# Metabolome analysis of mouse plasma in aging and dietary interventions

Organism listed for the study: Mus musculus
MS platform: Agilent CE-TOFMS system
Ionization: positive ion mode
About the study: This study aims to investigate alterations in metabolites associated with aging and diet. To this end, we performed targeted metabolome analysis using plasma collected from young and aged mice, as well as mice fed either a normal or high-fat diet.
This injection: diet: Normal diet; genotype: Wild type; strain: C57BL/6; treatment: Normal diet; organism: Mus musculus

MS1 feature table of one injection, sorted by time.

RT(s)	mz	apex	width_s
2318	326.120	3.0e3	24
2319	163.063	1.1e4	25
2319	66.907	2.9e3	7
2319	97.216	2.6e3	4
2320	198.098	1.3e4	26
2320	107.069	5.2e3	26
2320	151.060	2.6e3	9
2320	218.049	8.9e3	21
2320	126.080	4.1e3	9
2320	204.582	2.7e3	15
2321	386.097	4.8e3	23
2321	298.082	3.9e3	31
2322	66.258	6.6e3	6
2322	219.037	3.1e3	16
2322	295.103	1.0e4	29
2322	385.291	3.5e3	85
2323	425.213	1.2e4	16
2323	336.105	3.8e3	7
2324	398.113	5.3e3	18
2324	387.611	3.4e3	17
2326	169.036	4.1e3	15
2326	66.992	3.0e3	6
2328	297.245	5.3e3	14
2329	325.271	6.0e3	57
2330	65.818	1.2e4	5
2330	150.568	3.1e3	6
2332	66.785	3.7e3	5
2332	179.074	3.4e3	10
2332	183.211	2.6e3	364
2333	297.239	4.1e3	14
2333	66.794	3.7e3	4
2333	179.079	3.6e3	9
2333	377.323	3.5e3	7
2334	66.992	3.1e3	5
2334	64.975	2.6e3	6
2334	68.016	4.2e3	5
2334	67.021	3.3e3	13
2335	269.058	6.2e3	10
2336	161.031	4.1e3	11
2336	377.329	3.3e3	416
